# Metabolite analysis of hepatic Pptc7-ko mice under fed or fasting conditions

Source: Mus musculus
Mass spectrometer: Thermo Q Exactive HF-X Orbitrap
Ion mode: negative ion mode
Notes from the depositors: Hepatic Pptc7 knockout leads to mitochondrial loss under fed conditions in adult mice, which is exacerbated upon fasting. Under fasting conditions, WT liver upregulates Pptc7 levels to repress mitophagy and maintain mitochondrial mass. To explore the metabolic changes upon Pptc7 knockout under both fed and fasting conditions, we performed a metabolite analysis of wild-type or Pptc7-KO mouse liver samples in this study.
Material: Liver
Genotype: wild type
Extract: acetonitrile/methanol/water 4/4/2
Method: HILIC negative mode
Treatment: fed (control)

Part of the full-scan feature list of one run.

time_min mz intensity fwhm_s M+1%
4.18 85.003 2.1e6 8 -
4.18 123.901 2.1e6 3 -
4.20 71.013 1.5e6 16 -
4.21 91.029 1.2e6 4 -
4.22 165.019 1.3e6 52 -
4.23 123.901 2.3e6 13 -
4.24 79.956 6.5e5 36 -
4.25 206.082 1.3e6 55 -
4.27 91.029 1.0e6 2 -
4.30 104.042 1.9e6 16 -
4.30 138.055 1.4e6 44 -
4.35 87.008 2.2e6 8 -
4.35 233.154 7.8e5 2 -
4.35 155.125 7.0e5 3 -
4.35 103.106 6.9e5 3 -
4.36 131.034 8.7e5 51 -
4.37 305.023 1.4e6 153 -
4.37 516.288 2.6e6 25 -
4.37 162.939 1.2e6 272 -
4.37 365.267 6.3e5 104 -
4.38 87.044 9.8e5 45 -
4.39 91.029 1.2e6 9 -
4.41 208.028 6.8e5 27 -
4.41 573.805 6.1e5 67 -
4.42 85.003 2.1e6 20 -
4.47 145.013 1.2e6 26 -
4.49 185.042 2.7e6 60 -
4.49 277.005 1.6e6 58 -
4.49 91.029 1.1e6 3 -
4.52 87.008 2.0e6 7 -
4.55 101.023 1.4e6 92 -
4.55 85.999 1.0e6 306 -
4.58 91.029 1.2e6 5 -
4.62 87.008 2.0e6 7 -
4.63 188.017 2.7e6 56 -
4.63 199.027 9.9e5 61 -
4.63 120.995 6.4e5 70 -
4.66 85.003 2.2e6 14 -
4.67 516.288 1.9e6 2 -
4.68 104.042 2.8e6 25 -
4.68 91.029 1.1e6 6 -
4.70 71.013 3.0e6 26 -
4.75 104.042 2.5e6 27 -
4.75 83.013 1.2e6 61 -
4.75 171.847 1.1e6 28 -
4.75 516.281 1.0e6 4 -
4.75 167.851 2.5e6 29 -
4.75 165.894 1.9e6 20 -
4.77 80.868 1.9e6 15 -
4.77 80.962 1.8e6 9 -
4.77 224.762 1.1e6 28 -
4.77 103.106 8.1e5 15 -
4.77 155.125 6.7e5 15 -
4.77 80.929 6.6e5 12 -
4.77 141.123 5.9e5 15 -
4.78 169.849 3.6e6 29 -
4.78 222.764 1.4e6 28 -
4.78 248.768 7.2e5 19 -
4.78 80.903 7.0e5 10 -
4.78 252.884 6.7e5 19 -
4.79 252.935 3.3e6 20 -
4.79 145.013 1.9e6 58 -
4.79 220.766 6.2e5 29 -
4.80 254.933 3.3e6 20 7
4.80 254.882 7.0e5 18 -
4.80 162.919 6.2e5 18 -
4.81 163.896 2.1e6 20 -
4.81 347.025 1.5e6 41 15
4.82 233.030 3.7e6 78 -
4.84 255.012 7.1e5 57 -
4.85 91.029 1.2e6 7 -
4.85 181.011 6.0e5 47 -
4.87 87.008 2.0e6 20 -
4.89 116.024 1.9e6 95 -
4.89 112.987 4.9e6 80 -
4.89 277.056 1.0e6 45 -
4.89 102.971 9.2e5 21 -
4.89 154.875 7.5e5 20 -
4.89 140.907 6.9e5 21 -
4.91 71.013 3.6e6 26 -
4.93 284.974 6.3e5 51 -
4.96 111.008 5.1e6 95 -
4.96 295.067 2.1e6 48 -
4.96 408.046 1.2e6 21 -
4.96 394.115 8.4e5 22 -
4.96 468.012 7.7e5 20 -
4.96 315.087 7.1e5 22 -
4.96 96.959 6.2e5 21 -
4.96 85.028 1.3e6 62 -
4.98 174.011 7.1e5 43 -
4.99 295.097 6.4e5 19 -
5.02 91.029 1.1e6 6 -
5.08 91.029 1.0e6 4 -
5.11 87.008 1.8e6 28 -
5.12 85.003 2.1e6 27 -
5.12 93.008 1.3e6 178 -
5.13 91.029 1.3e6 3 -
5.16 91.029 1.1e6 3 -
5.20 267.108 8.6e5 29 -
5.24 116.024 1.7e6 14 -
5.25 84.950 3.6e6 177 -
5.25 167.020 2.2e6 41 -
5.26 301.005 3.4e6 21 -
5.26 206.066 2.7e6 19 -
5.26 223.028 2.2e6 22 -
5.27 226.056 1.9e6 20 -
5.28 123.901 2.1e6 25 -
5.30 168.013 2.1e6 43 -
5.31 119.975 1.7e6 62 -
5.31 199.037 7.9e5 18 -
5.34 116.933 2.4e6 11 -
5.34 91.029 1.1e6 5 -
5.38 142.991 7.4e5 29 -
5.40 91.029 1.1e6 3 -
5.42 178.050 1.6e6 80 -
5.44 91.029 1.1e6 2 -
5.49 123.901 1.8e6 4 -
5.51 85.003 2.1e6 18 -
5.51 91.029 1.2e6 4 -
5.54 116.933 2.3e6 5 -
5.58 135.970 3.0e6 93 -
5.58 91.029 1.2e6 8 -
5.59 365.233 9.1e5 57 -
5.61 123.901 1.9e6 8 -
5.62 116.024 1.7e6 23 -
5.66 116.933 2.3e6 8 -
5.69 91.029 1.1e6 3 -
5.71 215.023 3.2e6 50 -
5.78 116.933 2.6e6 4 -
5.78 177.040 2.0e6 19 -
5.78 119.975 1.5e6 33 -
5.79 85.003 1.9e6 4 -
5.81 116.024 1.7e6 31 -
5.83 91.029 1.2e6 9 -
5.84 85.003 2.2e6 6 -
5.86 116.933 2.3e6 5 -
5.94 116.933 2.2e6 3 -
5.94 85.003 2.0e6 4 -
5.94 530.279 1.9e6 52 -
5.94 722.513 7.2e5 21 -
5.97 116.933 2.3e6 4 -
5.97 91.029 1.2e6 4 -
5.98 135.970 2.8e6 9 -
6.00 788.524 5.7e6 21 49
6.01 596.288 4.3e6 44 33
6.01 517.284 1.3e6 55 23
6.01 786.508 6.6e5 19 -
6.01 531.282 5.9e5 44 -
6.02 513.523 6.2e5 5 -
6.03 135.970 3.0e6 2 -
6.03 199.996 1.7e6 64 -
6.03 233.154 7.9e5 6 -
6.03 155.125 7.4e5 3 -
6.03 141.123 6.5e5 3 -
6.03 515.034 6.4e5 5 -
6.03 154.875 6.2e5 6 -
6.05 123.901 1.7e6 2 -
6.07 85.003 2.2e6 17 -
6.12 790.538 3.7e6 25 47
6.12 96.959 1.0e6 19 -
6.12 158.081 1.5e6 79 10
6.15 114.935 5.3e6 8 -
6.15 123.901 2.0e6 20 -
6.15 91.029 1.3e6 8 -
6.16 792.548 7.0e5 24 -
6.20 765.526 3.0e6 26 -
6.22 116.933 2.4e6 10 -
6.22 119.975 1.5e6 48 -
6.25 116.024 1.8e6 9 -
6.28 116.933 2.4e6 3 -
6.29 85.003 1.9e6 5 -
6.30 190.054 2.2e6 77 10
6.32 103.039 3.0e6 3 -
6.34 114.935 5.5e6 11 3
6.35 135.970 3.6e6 31 -
6.35 516.288 3.2e6 10 -
6.35 844.511 1.6e6 12 47
6.35 760.492 1.6e6 18 55
6.36 85.003 2.1e6 5 -
6.37 192.069 5.3e6 49 -
6.37 116.928 3.0e6 6 -
6.37 103.039 2.8e6 5 -
6.37 116.933 2.6e6 5 -
6.37 91.029 1.2e6 12 -
6.38 98.024 1.6e6 17 -
6.39 88.039 8.3e5 85 -
6.40 116.933 2.6e6 5 -
6.45 98.024 2.4e6 4 -
6.45 91.029 1.2e6 4 -
6.45 148.906 9.2e5 81 -
6.46 191.019 1.6e6 86 -
6.46 737.496 8.0e5 18 -
6.51 116.928 3.4e6 5 -
6.51 116.933 2.5e6 8 -
6.51 85.003 2.2e6 7 -
6.51 736.492 1.8e6 19 -
6.51 87.008 1.7e6 101 -
6.51 73.028 1.4e6 75 -
6.51 91.029 1.2e6 6 -
6.53 103.039 2.7e6 7 -
6.55 98.024 2.8e6 16 -
6.58 197.031 2.4e6 28 -
6.60 116.928 3.3e6 5 -
6.60 85.003 2.1e6 8 -
6.61 135.970 3.1e6 3 -
6.61 116.933 2.5e6 10 -
6.61 136.990 1.8e6 77 -
6.61 148.906 1.2e6 10 -
6.61 179.034 7.3e5 52 -
6.63 135.970 3.1e6 2 -
6.63 91.029 1.2e6 13 -
6.65 740.523 4.2e6 13 42
6.66 116.928 3.3e6 5 -
6.69 156.000 4.1e6 335 -
6.69 135.970 3.0e6 12 -
6.69 204.066 7.6e5 18 -
6.69 243.899 6.5e5 108 -
6.72 742.539 3.4e6 10 46
6.72 116.928 3.1e6 12 -
6.72 328.964 1.2e6 156 -
6.75 712.492 1.1e6 10 -
6.75 516.281 1.1e6 4 -
6.78 116.933 2.1e6 2 -
6.79 71.013 2.4e6 39 -
6.80 237.091 1.6e6 21 -
6.80 232.693 9.2e5 11 -
6.80 233.153 8.1e5 17 -
6.81 84.950 3.8e6 56 -
6.81 116.933 2.5e6 4 -
6.81 147.029 6.8e5 87 -
6.81 235.953 4.7e6 53 -
6.82 178.017 5.5e6 27 8
6.82 480.309 7.9e5 22 -
6.82 476.278 7.8e5 32 -
6.82 412.825 7.3e5 29 -
6.83 647.344 2.3e6 12 39
6.83 207.994 1.7e6 8 18
6.83 524.278 1.3e6 28 29
6.83 500.278 1.2e6 18 26
6.83 300.181 1.1e6 21 17
6.83 512.269 1.1e6 13 21
6.83 166.053 7.2e5 136 -
6.83 295.887 6.7e5 32 -
6.84 313.931 1.6e6 31 -
6.85 159.964 6.7e5 268 -
6.86 116.024 2.1e6 43 -
6.86 132.867 1.3e6 23 -
6.86 157.005 9.8e5 290 -
6.86 134.864 9.3e5 29 -
6.86 208.934 7.3e5 34 -
6.86 225.994 6.5e5 25 -
6.87 150.920 6.7e5 42 -
6.88 516.288 2.7e6 4 -
6.88 478.294 8.8e5 25 -
6.89 116.933 2.5e6 2 -
6.89 483.096 1.6e6 10 27
6.89 148.906 1.4e6 19 -
6.89 91.029 1.2e6 8 -
6.89 256.019 1.0e6 150 -
6.89 387.026 6.1e5 15 -
6.92 116.933 2.4e6 4 -
6.92 214.914 1.0e6 29 -
6.92 349.076 6.5e5 7 -
6.93 116.928 3.0e6 9 -
6.93 85.003 2.0e6 24 -
6.93 140.907 8.3e5 4 -
6.93 146.849 8.1e5 5 -
6.93 141.123 7.9e5 14 -
6.93 209.045 7.9e5 28 -
6.93 147.079 7.1e5 16 -
6.93 172.809 6.9e5 14 -
6.93 173.103 6.1e5 14 -
6.94 452.278 2.3e6 26 27
6.94 91.029 1.1e6 4 -
6.94 233.978 1.0e6 33 26
6.96 174.954 4.6e6 36 -
6.96 155.946 1.5e6 40 -
6.97 156.943 1.1e6 37 -
6.97 946.579 9.1e5 7 48
6.98 124.973 8.7e5 16 -
6.99 176.038 1.7e6 9 12
6.99 823.561 1.2e6 8 43
7.00 883.534 4.1e6 6 58
7.00 892.607 3.8e6 6 53
7.00 790.536 2.7e6 8 51
7.00 890.592 2.6e6 7 50
7.00 766.539 2.4e6 9 -
7.00 98.024 2.1e6 16 -
7.00 909.550 2.0e6 5 49
7.00 838.561 2.0e6 9 49
7.00 847.560 1.4e6 8 46
7.00 867.549 8.0e5 7 55
7.00 843.549 7.0e5 9 -
7.00 473.282 6.5e5 10 -
7.00 215.023 6.4e5 14 -
7.02 196.028 5.3e6 13 -
7.02 162.022 1.3e6 12 -
7.02 794.571 8.7e5 7 53
7.02 871.536 7.2e5 5 43
7.03 229.155 1.2e6 8 16
7.04 137.986 1.2e6 96 -
7.05 870.619 1.5e6 9 38
7.05 881.519 1.4e6 5 53
7.06 767.543 1.3e6 8 -
7.06 768.554 1.3e6 9 -
7.07 148.906 1.3e6 6 -
7.08 144.066 3.5e6 22 8
7.08 149.944 1.2e6 75 -
7.08 132.928 6.5e5 36 -
7.08 147.946 2.5e6 75 -
7.08 146.027 1.1e6 11 -
7.08 827.594 6.6e5 5 41
7.09 814.560 4.2e6 5 51
7.09 799.561 3.9e6 5 45
7.09 744.553 3.2e6 4 35
7.09 84.950 2.7e6 5 -
7.09 145.050 2.0e6 23 -
7.09 770.571 1.8e6 6 41
7.09 175.024 1.7e6 10 -
7.09 148.906 1.4e6 2 -
7.09 802.558 9.0e5 5 59
7.09 830.591 7.5e5 5 51
7.09 740.524 6.9e5 9 46
7.10 859.532 3.4e6 6 48
7.10 898.579 2.4e6 5 52
7.10 819.550 2.2e6 5 53
7.11 861.549 2.6e6 4 42
7.11 790.563 2.5e6 4 51
7.12 792.576 1.8e6 5 37
7.13 91.029 1.3e6 7 -
7.13 311.901 1.1e6 7 -
7.14 310.902 5.2e6 8 -
7.14 293.891 1.1e6 7 -
7.14 294.888 8.1e5 6 -
7.14 312.898 7.5e5 7 -
7.14 243.899 6.4e5 9 -
7.15 833.519 3.9e6 3 48
7.15 235.953 3.6e6 9 -
7.15 84.950 2.2e6 7 -
7.15 349.076 2.1e6 5 13
7.15 254.906 1.1e6 8 -
7.15 135.030 8.2e5 7 -
7.15 314.873 7.8e5 8 -
7.15 174.001 6.3e5 9 -
7.16 374.894 1.7e6 8 21
7.16 434.861 1.2e6 8 28
7.16 352.051 7.5e5 5 -
7.16 332.884 6.6e5 7 -
7.17 140.986 7.1e5 5 -
7.18 116.024 2.1e6 3 -
7.18 208.934 6.2e5 11 -
7.19 314.928 4.3e6 8 -
7.19 254.961 2.7e6 11 -
7.19 336.910 1.6e6 7 -
7.19 414.887 1.2e6 7 -
7.19 396.930 9.9e5 8 20
7.19 313.931 9.4e5 8 -
7.19 276.943 7.9e5 10 -
7.19 315.927 7.6e5 8 -
7.19 474.854 7.1e5 7 -
7.19 317.902 6.3e5 7 -
7.19 392.905 6.1e5 8 -
7.19 244.897 1.2e6 8 -
7.19 336.964 6.1e5 8 -
7.19 147.079 5.9e5 7 -
7.21 124.001 3.1e6 60 -
7.21 254.949 7.7e5 10 -
7.21 353.943 6.5e5 11 -
7.22 148.906 2.4e6 14 -
7.22 271.940 2.4e6 13 -
7.22 116.024 2.3e6 3 -
7.22 91.029 1.6e6 5 -
7.22 289.896 1.3e6 10 -
7.22 647.344 8.5e5 4 36
7.22 225.994 8.5e5 13 -
7.22 358.946 8.2e5 10 -
7.22 418.913 7.5e5 7 -
7.22 236.992 6.9e5 11 -
7.22 211.919 6.4e5 11 -
7.26 91.029 1.3e6 5 -
7.26 102.019 1.3e6 205 -
7.27 116.971 1.0e6 9 -
7.27 99.008 9.7e5 3 -
7.27 238.948 8.3e5 19 -
7.27 320.997 5.9e5 16 -
7.28 305.023 3.5e6 16 9
7.28 219.977 1.9e6 10 -
7.28 381.009 1.7e6 9 -
7.28 435.947 1.0e6 10 -
7.28 374.992 7.0e5 8 -
7.28 463.012 6.5e5 9 -
7.29 299.006 4.5e6 10 10
7.29 116.024 2.1e6 4 -
7.29 236.971 1.7e6 12 -
7.29 481.983 7.5e5 7 -
7.30 234.975 4.8e6 15 -
7.30 317.976 4.4e6 10 -
7.30 218.958 4.4e6 18 5
7.30 283.028 2.0e6 10 18
7.30 203.022 1.8e6 33 -
